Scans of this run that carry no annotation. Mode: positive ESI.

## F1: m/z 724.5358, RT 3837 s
strong (>30%): 364.2806
medium (5-30%): 361.2735 706.5950

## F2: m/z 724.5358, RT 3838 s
strong (>30%): 361.2867 364.3002
medium (5-30%): 706.5883

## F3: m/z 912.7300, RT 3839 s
strong (>30%): 830.5803 895.0502 912.7177
medium (5-30%): 437.3627 441.5335 450.5357 475.2597 514.0984 530.5494 554.5913 575.7834 599.6118 614.2534 627.6886 630.5742 660.7023 696.6641 710.5140 716.6946 784.9253 811.2899 827.3604 838.7985 842.5027 852.6639 880.8818 890.2169 895.8273

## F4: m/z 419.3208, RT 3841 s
strong (>30%): 149.0248 183.0323 201.0437
medium (5-30%): 95.0865 117.0112 118.0160 135.9865 162.9645 165.8977 167.0386 181.0371 182.0363 185.0493 185.8704 199.0476 200.0469 298.0580

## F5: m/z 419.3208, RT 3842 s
strong (>30%): 127.1416 275.0941
medium (5-30%): 141.1437 149.0367 166.1817 167.0975 182.9622 261.1566 279.2290 289.1453 293.2529 307.2335 361.9258 363.2243 401.4012 402.3966
weak (<5%): 165.0352 273.2330 378.2169

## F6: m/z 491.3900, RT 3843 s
strong (>30%): 473.4320
medium (5-30%): 195.1137 211.1759 221.1452 221.9785 277.1075 281.3341 285.2640 295.2382 333.2903 379.1837 385.3319 419.4971 429.2949 431.4808 435.3520 437.5291 445.4171 446.4302 449.4726 452.9717 455.1834 456.2814 474.4509 482.7155
weak (<5%): 247.1511 267.1017 305.2606

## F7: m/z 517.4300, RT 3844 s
strong (>30%): 149.0248
medium (5-30%): 123.1176 142.8408 285.9824 307.1253 335.2852 397.1075
weak (<5%): 133.0951 181.1048 232.9957 399.2264

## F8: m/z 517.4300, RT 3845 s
strong (>30%): 113.0673 169.1623 183.1934 317.2399 331.2343 335.2043 349.1866 499.4234
medium (5-30%): 127.1603 149.1214 167.0223 193.0447 235.2446 247.2585 255.1711 257.2149 285.0941 311.1794 330.3332 391.2996 405.3972 445.6888 459.4672 461.4861 481.5638 482.3904 489.5526 500.5062

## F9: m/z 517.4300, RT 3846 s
strong (>30%): 113.1124 149.0045 169.1311 183.1249 317.2648 331.1935 335.2219 349.1906 499.4590
medium (5-30%): 127.0790 167.1309 247.1793 273.3133 316.1180 327.3430 361.3449 457.2845 459.3557 467.5663 471.6550 475.3515 498.5216 500.4642 508.8153
weak (<5%): 111.1328 303.2643 309.2957 482.3336

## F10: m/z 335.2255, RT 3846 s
strong (>30%): 149.0249 243.1765 271.2076 279.1164
medium (5-30%): 156.1084 156.9816 168.7888 282.1302 297.0615 308.6738

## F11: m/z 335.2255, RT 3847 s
strong (>30%): 205.0558 223.1515 279.0861 317.3622
medium (5-30%): 149.0586 195.0555 198.2509 207.2339 215.1900 233.1146 236.1442 251.1383 261.0467 265.1383 271.2444 277.1819 279.8348 283.7090 289.3239 292.2300 299.3528 318.3188 326.2108 326.8199
weak (<5%): 135.0899 163.0001 167.0188

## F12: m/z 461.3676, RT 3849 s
strong (>30%): 99.0326 141.1538 155.0326 289.2039 303.1464 307.1504 321.1295
medium (5-30%): 83.1091 113.0446 149.0134 443.3885
weak (<5%): 97.0705 301.1730

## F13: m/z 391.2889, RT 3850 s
strong (>30%): 148.9597 279.1862
medium (5-30%): 71.0975 113.1425 167.0566 261.2122 373.3996

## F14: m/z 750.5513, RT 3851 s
strong (>30%): 364.2806 387.3205 390.2755
medium (5-30%): 361.2930 609.5891 732.5957

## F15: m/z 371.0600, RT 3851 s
strong (>30%): 195.0382
medium (5-30%): 116.9693 268.9527 311.0000 329.0107 371.0584
weak (<5%): 353.0475

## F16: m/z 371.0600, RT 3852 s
strong (>30%): 329.0094 355.0544
medium (5-30%): 129.0499 195.0093 241.2536 259.1482 294.9893 310.9749 353.0581
weak (<5%): 147.0891

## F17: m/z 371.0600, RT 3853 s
strong (>30%): 329.0135 355.0859
medium (5-30%): 129.0176 147.0881 195.0021 259.1305 294.9733 310.9668 353.0652
weak (<5%): 241.2118

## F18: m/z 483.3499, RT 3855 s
strong (>30%): 343.2288 465.4006 466.4161
medium (5-30%): 240.2153 283.2626 297.2343 315.1638 329.2032 331.3849 357.3072 367.3785 370.3121 394.3450 413.3953 416.9742 421.4583 423.4121 425.2855 437.2709 447.3909 464.4277 474.5480 475.5399
weak (<5%): 379.8267

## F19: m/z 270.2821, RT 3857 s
strong (>30%): 158.1807 252.2351
medium (5-30%): 144.1520 210.1557 242.1286 253.2184
weak (<5%): 238.2818

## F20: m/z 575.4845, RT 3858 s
strong (>30%): 557.5686 558.5646
medium (5-30%): 267.1909 294.3246 309.3871 311.3013 339.3585 515.5979 525.5182 530.4978 539.6085 566.2800
weak (<5%): 305.2796 321.3427 349.3970 365.4182 533.6129 540.5485

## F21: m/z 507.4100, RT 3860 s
strong (>30%): 462.4099 489.4728
medium (5-30%): 225.0143 253.0602 255.2665 271.2105 447.4350 448.4806 453.5320 461.4545 477.4665 490.4527
weak (<5%): 219.2563 299.3719 450.1089 463.3043 479.4706

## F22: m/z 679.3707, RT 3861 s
strong (>30%): 623.3826 661.5443 662.6253
medium (5-30%): 184.1669 231.0609 361.3618 431.5293 466.3671 467.3211 497.0590 509.4430 523.4801 539.0551 549.5794 605.5612 617.7251 619.5756 621.5698 626.9242 627.9523 643.6419 645.4020 654.9829 657.1953 660.5388 671.0682
weak (<5%): 356.3158 458.3052

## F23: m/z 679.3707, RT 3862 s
strong (>30%): 661.5200 662.5071
medium (5-30%): 309.2176 437.4249 605.5927 607.5013 621.5538 623.2979 623.9593
weak (<5%): 184.1128 308.2475 423.4834 521.4302 551.7695

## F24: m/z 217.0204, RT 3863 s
strong (>30%): 155.0456 173.0127 199.1982
medium (5-30%): 85.0911 97.1115 105.1077 109.0854 119.0001 147.1073 151.1330 157.0416 158.0083 159.9445 161.0867 175.0741 185.1083

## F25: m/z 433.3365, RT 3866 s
strong (>30%): 98.9853 149.0248
medium (5-30%): 208.9557 210.9520

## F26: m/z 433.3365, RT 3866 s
strong (>30%): 85.1201 127.0592 141.0956 275.0627 289.0716 320.8930 322.8803
medium (5-30%): 148.9474 208.9174 210.8954 293.1444 307.2014 318.9581 321.9622 415.2123 416.3231
weak (<5%): 323.9751

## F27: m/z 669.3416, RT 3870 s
strong (>30%): 295.2964 652.1802
medium (5-30%): 277.3268 340.0191 650.7816
weak (<5%): 283.2694

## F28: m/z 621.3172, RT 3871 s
strong (>30%): 509.1907 621.3168
medium (5-30%): 215.1453 223.0544 271.2087 279.1175 335.1806 433.1590 453.1280 565.2540
weak (<5%): 147.1183 159.0822 193.0438 213.1663 241.1979 243.1768 245.0009 281.1334 295.1133 377.0949 397.0655 427.0689

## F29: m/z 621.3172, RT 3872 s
strong (>30%): 509.1758 565.2531
medium (5-30%): 241.0981 271.1860 279.0699 335.1823 433.1455 603.6498

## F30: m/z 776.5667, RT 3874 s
strong (>30%): 387.3217 390.3102
medium (5-30%): 635.5894 758.6385

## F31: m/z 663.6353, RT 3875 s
strong (>30%): 469.3758 607.4243
medium (5-30%): 551.4035

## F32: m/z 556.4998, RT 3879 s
strong (>30%): 448.5447 538.4620 539.4515
medium (5-30%): 227.1371 271.1872 311.3360 327.3120 411.4706 415.3682 438.5284 496.3859 498.5060 499.4037 500.3266 511.5496 520.4784 521.5834 528.7899 548.0759
weak (<5%): 178.1511 259.1115 280.9750 283.3311 313.3512 326.1955 482.3926 514.4702 540.5322

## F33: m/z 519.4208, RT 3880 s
strong (>30%): 501.4531
medium (5-30%): 170.1401 231.2876 267.0706 283.3167 294.9988 317.1991 319.2614 333.3492 336.2682 379.3774 399.3936 459.5125 461.3161 474.3124 477.4431 483.5755 489.3857 502.4586 503.3297
weak (<5%): 239.1380 249.2217 318.3046 363.2737 460.3855 491.4016 498.2466 511.6902

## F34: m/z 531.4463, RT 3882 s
strong (>30%): 349.2278 513.5424
medium (5-30%): 127.1099 149.0551 167.0586 183.1889 249.1813 291.2250 330.6554 331.2886 335.2455 345.2395 473.3850 512.6079 514.4507 522.6730
weak (<5%): 419.3722 461.4063 485.5346

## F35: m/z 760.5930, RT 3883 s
strong (>30%): 184.0753
medium (5-30%): 314.3086

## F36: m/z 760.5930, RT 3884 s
strong (>30%): 184.0441
medium (5-30%): 314.3621 505.1425 742.7686
weak (<5%): 717.6611 743.7122

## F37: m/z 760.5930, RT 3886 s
strong (>30%): 184.0421
medium (5-30%): 314.3508

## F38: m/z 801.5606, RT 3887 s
strong (>30%): 219.1988 783.8876 784.8212
medium (5-30%): 184.0267 203.2494 487.8535 532.3889 549.4561 616.3526 650.1132 728.5369 742.1320 742.9393 743.7303 757.7864 758.6819 765.8756 782.8900
weak (<5%): 423.7449 528.6718 606.2740 671.7767

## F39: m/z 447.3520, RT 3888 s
strong (>30%): 141.0977 289.0955 307.1619
medium (5-30%): 85.0943 99.1019 148.9659

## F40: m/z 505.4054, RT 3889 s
strong (>30%): 487.5538 488.3824
medium (5-30%): 125.1488 165.1788 195.2487 217.1129 221.2817 225.2414 247.2805 275.1369 297.2664 321.2774 367.0762 406.9871 419.2131 433.5311 446.7074 447.3710 452.5234 455.3660 462.4941 471.7469 486.2898
weak (<5%): 139.1454 265.1962 401.1885 410.2738 435.2791

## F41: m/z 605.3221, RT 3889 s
strong (>30%): 271.2087 279.1174 335.1806 605.3220
medium (5-30%): 159.0822 193.0435 213.1660 215.1453 223.0543 241.0650 243.1768 297.1283 343.0893 361.1008 493.1948 549.2607
weak (<5%): 121.1026 281.1334

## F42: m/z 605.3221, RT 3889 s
strong (>30%): 271.1795 279.0791 335.1412 549.2775
medium (5-30%): 215.0954 223.0370 241.0662 243.1233 297.0922 353.2274 493.2047
weak (<5%): 159.1057 587.5743

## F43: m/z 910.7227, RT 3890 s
strong (>30%): 283.2636 284.2942 654.3019 892.8959 894.4453
medium (5-30%): 255.1310 285.2133 503.1950 661.6774 696.7048 724.4272 726.4639 746.5873 764.7675 784.8193 789.5597 805.7299 813.2074 815.4043 836.7625 837.5658 846.6101 847.8401 850.5604 852.5841 875.5641 879.7507 902.3508

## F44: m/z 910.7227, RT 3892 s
strong (>30%): 283.2800 285.2770 892.8961
medium (5-30%): 284.2628 313.2924 426.4055 447.0167 476.3353 497.3725 517.1110 537.1686 571.5941 601.0881 607.7671 629.6863 655.4421 663.7767 668.0485 739.4420 799.5643 810.5355 814.7794 815.9445 847.8519 851.0122 875.3676 893.8708 900.7485

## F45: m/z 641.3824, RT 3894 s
strong (>30%): 283.2657
medium (5-30%): 255.2343 284.2690 311.2969
weak (<5%): 312.2977

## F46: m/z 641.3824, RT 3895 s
strong (>30%): 283.2639
medium (5-30%): 194.9808 255.3062 284.1986 311.3367 583.5834 622.6890 623.5273 624.4647
weak (<5%): 578.4063 585.4167

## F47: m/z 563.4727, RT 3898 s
strong (>30%): 237.0740 293.1375 507.4338
medium (5-30%): 209.0746
weak (<5%): 545.5447

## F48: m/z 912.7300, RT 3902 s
strong (>30%): 894.6896 895.6251
medium (5-30%): 270.1707 463.4643 504.0654 517.0844 521.3839 533.1640 607.4247 615.5142 618.1701 635.8220 668.5432 694.9170 701.3846 702.2120 703.4290 716.2994 734.1016 758.4100 803.0953 808.8053 814.8566 817.9431 852.7819 856.5626 869.5328 882.2820

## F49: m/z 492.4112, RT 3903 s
strong (>30%): 95.0872 122.0355 144.9298 149.0245 191.1587 199.8757 205.1746 215.0548 251.1608 260.3118 290.2302 482.9278
medium (5-30%): 110.0985 119.1151 119.1178

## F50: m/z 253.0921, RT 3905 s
strong (>30%): 193.0866 195.0955 210.9965 235.1207
medium (5-30%): 133.0857 147.1308 151.0181 167.1928 169.0303 174.9913 177.0450 197.2006 207.2354 208.9007 217.2162 225.0105 236.0244
weak (<5%): 191.1361 199.1702

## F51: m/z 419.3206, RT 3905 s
strong (>30%): 149.0248
medium (5-30%): 117.0116 123.1174 345.7173

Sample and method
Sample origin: Mus musculus
Acquired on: LTQ Orbitrap Velos
Study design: Lipidomics of mouse dendritic cells infected with wild-type West Nile virus (NY strain), compared with mock-inoculated and untreated cells. Cells were sampled over a time course from 0 to 24 hours with two biological replicates per condition.
Preparation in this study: Lipid extraction from about 2x10^5 dendritic cells; LC-MS in positive ion mode on an LTQ Orbitrap Velos.
Material: dendritic cells
Time: 8 h
Treatment: West Nile virus wild type (WNV-NY)
Method: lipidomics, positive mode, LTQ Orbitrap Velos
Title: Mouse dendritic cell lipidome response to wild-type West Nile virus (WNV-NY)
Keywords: omics, proteomics, West Nile virus
Accession: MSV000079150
